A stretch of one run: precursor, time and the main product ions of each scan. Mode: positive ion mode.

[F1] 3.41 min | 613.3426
84.0814   6; 120.0809   7; 129.1020   11; 136.0743   11; 173.1297   10; 187.1070   6; 215.1410   9; 217.1367   5; 277.1227   5; 391.1196   5;
613.3396   100

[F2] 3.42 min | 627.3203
70.0650   6; 86.0958   8; 120.0807   9; 129.1048   10; 136.0728   5; 197.1325   4; 207.1147   7; 215.1425   8; 217.1422   5; 229.1514   5;
560.0270   5; 569.3113   10; 570.3143   4; 622.0272   4; 623.0239   5; 624.0332   54; 625.0298   12; 627.3193   100

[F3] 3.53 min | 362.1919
361.2320   39; 362.1904   100

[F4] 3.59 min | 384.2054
89.0609   27; 133.0879   12; 213.1075   12; 381.6946   19; 382.2044   10; 384.2043   100

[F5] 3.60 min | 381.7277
89.0604   100; 107.0495   55; 133.0875   64; 233.0702   66

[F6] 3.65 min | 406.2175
89.0591   19; 133.0858   14; 144.0763   14; 177.1129   14; 406.2185   100

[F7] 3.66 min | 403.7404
89.0597   37; 133.0855   100; 175.1002   27; 177.1083   35; 189.0456   32

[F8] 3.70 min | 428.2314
89.0602   17; 120.0800   5; 133.0878   6; 144.0795   4; 166.0939   4; 177.1145   7; 221.1394   3; 277.0947   3; 389.1873   3; 425.2203   6;
425.7249   7; 426.7215   3; 428.2312   100

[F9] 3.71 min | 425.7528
89.0590   64; 120.0811   40; 129.1042   34; 133.0854   100; 144.0807   24; 177.1121   84; 221.1390   25

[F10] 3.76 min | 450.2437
89.0610   9; 133.0858   8; 177.1113   7; 196.0903   3; 233.0703   2; 240.1125   2; 277.1003   2; 375.2018   2; 447.2341   7; 450.2443   100

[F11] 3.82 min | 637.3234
343.1664   33; 344.1740   100; 345.1765   20; 469.2577   18; 470.2621   9; 512.2392   15; 637.3237   39

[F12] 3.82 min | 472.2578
89.0600   11; 133.0871   11; 144.0768   7; 240.1398   3; 344.1689   3; 345.1796   4; 361.0583   3; 429.0861   9; 431.1457   3; 435.1031   7;
447.0970   5; 469.2460   8; 469.7470   6; 472.2576   100

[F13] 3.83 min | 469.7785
89.0609   98; 133.0854   100; 134.0891   25; 144.0827   26; 166.0918   45; 177.1129   64; 344.1724   47; 345.1750   55; 411.0841   29; 435.1008   37;
447.1002   34; 449.1020   21; 467.2343   26

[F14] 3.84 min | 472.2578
80.0548   4; 86.0977   5; 89.0611   10; 120.0787   6; 129.1030   8; 133.0849   10; 177.1152   4; 221.1395   4; 435.1048   6; 469.2484   10;
472.2582   100

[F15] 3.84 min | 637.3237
343.1663   31; 344.1747   100; 345.1790   37; 346.1816   4; 469.2598   12; 470.2642   35; 471.2676   9; 512.2405   11; 514.2537   26; 633.8392   8;
634.3361   5; 637.3211   27

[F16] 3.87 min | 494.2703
89.0607   10; 120.0821   2; 133.0853   10; 144.0773   3; 166.0924   2; 177.1122   6; 221.1391   2; 435.1064   2; 491.2584   3; 491.7646   5;
492.2639   2; 494.2694   100

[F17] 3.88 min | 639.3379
170.0832   4; 215.1397   3; 344.1739   6; 345.1825   58; 346.1880   12; 470.2662   73; 471.2684   22; 472.2701   5; 514.2552   45; 515.2565   16;
637.3169   4; 639.3363   100

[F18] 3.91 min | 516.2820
84.0812   1; 89.0581   3; 133.0857   5; 144.0768   5; 166.0864   2; 177.1120   3; 188.1046   3; 221.1379   2; 365.1361   2; 513.2748   3;
513.7733   2; 514.2753   1; 516.2822   100

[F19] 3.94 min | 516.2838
80.0543   6; 89.0601   19; 129.1020   9; 130.0851   5; 133.0871   14; 177.1117   7; 513.2799   9; 516.2797   100

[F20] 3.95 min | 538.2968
86.0967   1; 89.0618   5; 133.0873   8; 137.0614   1; 144.0792   3; 166.0892   2; 177.1131   3; 221.1396   1; 232.1292   1; 535.2838   2;
535.7877   3; 538.2961   100

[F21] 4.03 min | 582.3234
89.0618   5; 133.0848   7; 144.0754   5; 166.0886   2; 177.1120   5; 313.1109   3; 332.1789   2; 569.2981   2; 579.3150   2; 582.3215   100

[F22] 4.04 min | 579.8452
84.0826   41; 89.0599   100; 120.0817   49; 133.0866   85; 136.0784   48; 144.0768   71; 166.0918   52; 177.1112   71; 188.1076   56; 221.1347   50;
229.1185   49

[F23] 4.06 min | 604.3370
89.0618   4; 120.0805   3; 133.0867   9; 144.0777   4; 177.1122   7; 464.2213   5; 465.2287   3; 601.3166   3; 604.3363   100

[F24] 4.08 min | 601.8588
86.0972   25; 128.9531   29; 129.1009   26; 133.0855   100; 136.0738   56; 166.0900   23; 177.1089   35; 181.1005   41

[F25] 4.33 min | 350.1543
83.0866   7; 121.0290   7; 126.0944   8; 148.0774   22; 152.0527   58; 153.0549   5; 154.0492   8; 166.0869   90; 167.0900   9; 180.0482   100;
181.0530   10; 198.0567   17

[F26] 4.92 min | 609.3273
317.1503   30; 318.1619   6; 331.1669   23; 484.2444   100; 485.2480   34; 486.2451   8; 609.3333   17

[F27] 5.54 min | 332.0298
183.0688   29; 184.0762   53; 185.0650   21; 201.0364   17; 217.0296   26; 218.0369   22; 219.0425   15; 220.0331   20; 228.0037   20; 232.0572   18;
233.0652   33; 235.0602   19; 238.0479   21; 248.0107   100; 250.0130   23; 252.0626   12; 260.0100   16; 266.0188   27

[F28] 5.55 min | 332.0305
183.0681   32; 184.0761   61; 185.0652   25; 201.0369   16; 217.0296   25; 218.0381   27; 219.0316   16; 220.0338   23; 228.0029   26; 232.0570   18;
233.0657   31; 235.0615   22; 238.0476   22; 248.0103   100; 250.0143   27; 253.0117   15; 260.0097   16; 266.0191   27

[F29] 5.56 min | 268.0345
99.9874   25; 154.0655   26; 183.0681   48; 184.0558   17; 185.0633   55; 205.0694   15; 213.0603   32; 214.0660   13; 217.0285   40; 218.0364   42;
220.0329   42; 232.0568   22; 233.0650   81; 248.0273   100; 249.0322   16; 250.0272   40; 253.0128   17; 268.0356   46

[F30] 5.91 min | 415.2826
119.0874   3; 121.0996   4; 133.1025   3; 135.1150   4; 159.1188   7; 161.1315   4; 163.1502   4; 215.1773   4; 221.1522   4; 232.0359   8;
252.0411   8; 272.0440   4; 357.2785   19; 358.2849   7; 395.2280   15; 396.2290   3; 413.2671   38; 415.2809   100

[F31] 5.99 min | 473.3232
228.0209   5; 232.0315   11; 252.0356   6; 299.2593   9; 311.2621   6; 429.2287   5; 431.2120   7; 435.2452   6; 471.3070   7; 473.3228   100

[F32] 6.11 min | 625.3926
477.9911   5; 540.0056   11; 558.0168   4; 622.0289   100; 623.0314   23; 625.3927   13

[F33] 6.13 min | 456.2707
89.0603   6; 133.0874   9; 147.0806   7; 173.0962   4; 177.1134   5; 191.1070   4; 233.0672   3; 261.1328   5; 305.1565   6; 349.1821   4;
393.2097   8; 407.1989   3; 421.2210   5; 437.2342   8; 451.2335   6; 453.2601   5; 453.7605   5; 456.2704   100

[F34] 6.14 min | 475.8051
89.0601   74; 133.0873   100; 147.0812   38; 166.0920   17; 177.1138   32; 191.1071   19; 199.0969   15; 200.1035   24; 221.1393   15; 261.1361   19;
305.1581   29; 337.2723   41; 349.1856   41; 393.2094   42; 421.2196   22; 437.2368   59; 451.2314   30; 465.2386   15

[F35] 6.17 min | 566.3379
89.0608   4; 133.0859   8; 144.0781   2; 147.0790   1; 166.0902   3; 177.1116   4; 221.1385   1; 259.2088   1; 393.2094   3; 437.2365   4;
465.2526   2; 481.2647   5; 482.2687   1; 525.2854   5; 539.2818   1; 563.3269   3; 563.8353   1; 566.3344   100

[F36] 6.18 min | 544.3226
90.0557   59; 133.0856   6; 183.1746   13; 272.2230   100; 273.2266   14; 481.2643   4; 544.3219   79

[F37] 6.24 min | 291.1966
95.0853   8; 112.0385   9; 128.0029   14; 142.9877   7; 146.0146   9; 217.0520   8; 223.1399   19; 225.1516   11; 241.1478   16; 243.1639   9;
254.2141   7; 259.1607   12; 264.1615   10; 266.1795   100; 267.1838   19; 270.1725   7; 284.1897   83; 285.1938   8

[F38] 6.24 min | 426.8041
90.0555   39; 223.1378   22; 241.1480   11; 252.2700   16; 259.1594   7; 266.1803   92; 267.1819   15; 272.2241   10; 284.1902   68; 285.1948   12;
302.2014   30; 303.2064   7; 310.1697   100; 311.1743   20; 328.1810   74; 329.1835   12; 346.1921   8; 399.2166   10

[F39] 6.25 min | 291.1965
81.9976   16; 109.1009   7; 112.0368   9; 128.0029   15; 142.9868   15; 217.0510   8; 223.1384   38; 224.1411   12; 241.1497   29; 243.1651   10;
259.1575   9; 264.1644   14; 266.1458   9; 266.1797   100; 267.1823   16; 282.1767   7; 284.1891   81; 285.1933   8

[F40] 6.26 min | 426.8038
90.0561   38; 223.1380   23; 225.1522   7; 241.1463   12; 252.2701   16; 259.1613   7; 266.1806   100; 267.1831   20; 272.2224   13; 284.1898   91;
285.1942   10; 302.2032   25; 310.1696   95; 311.1727   22; 328.1801   78; 329.1853   16; 346.1916   10; 399.2185   12

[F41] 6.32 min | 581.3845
162.0556   30; 163.0611   7; 190.0496   14; 208.0601   24; 266.1791   46; 267.1843   7; 284.1908   34; 302.2042   13; 303.2049   9; 310.1705   100;
311.1767   18; 316.1844   10; 328.1812   68; 329.1887   12; 346.1919   10; 399.2166   20; 537.3909   12; 581.3819   52

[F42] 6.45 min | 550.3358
129.1039   3; 309.1618   3; 507.3052   4; 550.3354   100

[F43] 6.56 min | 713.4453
713.4451   100

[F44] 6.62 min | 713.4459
713.4457   100

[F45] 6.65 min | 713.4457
133.0875   1; 713.4457   100

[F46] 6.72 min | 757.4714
757.0974   2; 757.3866   3; 757.4719   100

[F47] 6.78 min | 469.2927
98.9845   24; 155.0112   100; 229.0410   5; 233.1945   4; 421.2701   36; 422.2721   9

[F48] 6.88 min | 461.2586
149.0982   9; 159.1192   9; 397.2431   96; 398.2446   21; 415.2522   100; 416.2598   28; 433.2681   48; 434.2716   19; 451.2740   31; 452.2711   10

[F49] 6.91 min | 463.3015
123.1169   4; 149.0957   6; 397.2364   5; 419.2518   18; 420.2624   5; 421.2680   5; 463.3026   100

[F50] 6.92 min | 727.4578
727.3582   2; 727.4614   100

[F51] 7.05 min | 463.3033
135.1204   3; 151.0716   3; 203.1445   3; 312.2324   3; 345.2365   8; 463.3021   100

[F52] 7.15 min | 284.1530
194.0859   8; 195.0931   11; 196.0995   16; 202.1009   26; 203.1066   15; 209.1082   32; 210.1156   49; 216.1146   13; 217.1230   55; 223.1052   12;
224.1317   87; 225.1364   19; 231.1389   25; 233.1366   31; 243.1400   9; 245.1360   19; 254.1412   100; 255.1452   7

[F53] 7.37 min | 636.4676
95.0859   27; 125.0991   28; 317.2096   51; 559.4735   100; 576.4678   33; 617.4213   26; 633.4215   55

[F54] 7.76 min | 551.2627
287.1994   7; 463.2079   5; 523.2736   28; 524.2722   17; 537.4999   7; 549.2504   32; 549.3757   41; 551.2667   100

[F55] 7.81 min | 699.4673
699.4664   100

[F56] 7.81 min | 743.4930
102.0691   4; 743.4911   100

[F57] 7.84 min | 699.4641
293.1882   4; 325.2089   5; 699.4673   100

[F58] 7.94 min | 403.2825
117.9611   4; 319.1972   12; 337.2034   13; 400.3929   5; 403.2812   100

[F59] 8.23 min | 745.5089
124.0833   1; 133.0866   1; 146.0947   1; 177.1078   1; 309.2816   1; 310.2831   1; 357.2730   1; 745.5062   100

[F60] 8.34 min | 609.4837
327.2286   100; 328.2309   21

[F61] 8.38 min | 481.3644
228.2377   7; 256.2700   6; 266.9291   6; 281.0500   4; 283.2633   11; 479.3524   7; 481.3647   100

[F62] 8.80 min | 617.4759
269.9380   2; 329.2455   2; 331.9527   3; 335.2214   4; 337.2364   20; 338.2354   4; 339.2521   6; 357.0702   2; 393.9728   5; 413.9786   3;
415.9709   4; 455.9912   4; 475.9983   5; 477.9884   9; 540.0078   24; 558.0173   8; 615.4589   20; 617.4749   100

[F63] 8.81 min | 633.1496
223.0630   6; 224.0668   3; 225.0627   4; 226.0407   2; 268.0005   2; 281.0461   2; 282.0517   2; 283.0494   3; 285.0080   2; 287.0091   3;
299.0600   2; 343.0188   3; 355.0676   5; 356.0721   9; 357.0679   11; 431.0915   2; 631.4647   3; 633.1504   100

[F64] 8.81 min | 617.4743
269.9325   6; 289.9430   6; 331.9506   7; 335.2192   6; 337.2368   36; 338.2423   7; 339.2494   10; 351.9612   9; 393.9718   22; 413.9767   10;
415.9739   9; 455.9873   17; 475.9914   19; 477.9882   31; 540.0066   81; 558.0166   26; 615.4565   28; 617.4763   100

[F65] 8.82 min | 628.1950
73.0470   13; 149.0450   12; 207.0327   21; 223.0641   40; 224.0660   10; 225.0459   15; 267.0011   32; 281.0529   44; 285.0085   20; 299.0621   26;
341.0152   17; 355.0699   100; 356.0691   34; 357.0701   21; 359.0281   14; 371.1025   28; 625.3912   29; 626.4012   22

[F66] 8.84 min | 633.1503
184.8842   4; 223.0648   6; 225.0585   9; 267.0047   6; 267.9974   6; 281.0513   6; 283.0499   5; 285.0054   4; 337.1712   5; 355.0735   5;
356.0726   7; 357.0706   10; 358.0709   6; 374.0994   4; 631.3920   4; 631.4919   5; 633.1518   100

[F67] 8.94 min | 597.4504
95.0865   7; 165.1698   7; 194.0909   7; 233.1167   7; 245.2242   6; 247.1296   9; 316.2035   19; 318.2191   26; 319.2222   9; 405.3858   9;
435.3501   7; 447.3835   6; 559.4658   7; 594.3707   8; 594.8779   7; 595.3722   7; 595.4351   14; 597.4473   100

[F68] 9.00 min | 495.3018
184.8892   6; 421.3282   9; 492.3705   5; 493.3129   50; 493.3673   9; 495.2997   100

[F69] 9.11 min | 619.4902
269.9387   7; 331.9547   9; 337.2366   6; 339.2510   38; 340.2549   8; 351.9608   6; 393.9712   18; 413.9748   15; 415.9753   15; 455.9912   16;
475.9946   18; 477.9884   34; 540.0070   100; 541.0081   7; 558.0181   29; 602.0201   6; 617.4738   44; 619.4911   62

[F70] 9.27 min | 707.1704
73.0471   3; 223.0651   3; 224.0652   2; 225.0600   2; 266.9970   2; 281.0533   3; 299.0606   2; 300.0602   2; 301.0614   2; 343.0165   3;
355.0718   5; 356.0705   8; 357.0698   8; 358.0716   3; 361.0305   3; 373.1066   2; 401.3067   2; 707.1692   100

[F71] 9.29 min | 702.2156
149.0474   12; 223.0664   29; 224.0644   13; 267.0021   16; 281.0533   33; 285.0132   21; 297.0878   13; 299.0629   17; 341.0177   33; 355.0710   100;
356.0699   32; 357.0708   31; 359.0271   20; 371.1006   34; 429.0885   20; 430.0921   11; 445.1190   11; 663.4537   16

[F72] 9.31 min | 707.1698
184.8878   3; 207.0350   3; 223.0654   5; 283.0431   2; 299.0606   3; 301.0626   3; 355.0716   7; 356.0744   4; 357.0685   11; 358.0669   3;
359.0652   2; 373.1036   2; 414.3008   4; 431.0875   3; 524.5055   3; 525.5101   3; 705.5261   3; 707.1691   100

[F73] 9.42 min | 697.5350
184.8925   4; 190.8988   5; 321.2380   23; 322.2435   5; 323.2591   31; 324.2590   9; 397.2745   17; 398.2768   10; 643.4256   4; 663.4500   4;
678.5922   4; 680.5843   5; 694.5092   12; 695.5236   64; 697.5378   100

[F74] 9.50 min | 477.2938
147.1178   13; 184.8897   9; 253.0444   100; 254.0427   11; 309.1048   54; 310.1130   11; 363.1745   4; 365.1681   25; 366.1730   8

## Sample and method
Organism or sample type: Homo sapiens
Acquired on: maXis
Preparation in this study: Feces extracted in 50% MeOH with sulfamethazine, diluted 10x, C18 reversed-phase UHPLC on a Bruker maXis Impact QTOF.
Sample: method: C18 RP-UHPLC, Bruker maXis Impact; treatment: with buffer; material: feces; clinical group: HIV infection with opioid and methamphetamine addiction; extract: 50% methanol
Project: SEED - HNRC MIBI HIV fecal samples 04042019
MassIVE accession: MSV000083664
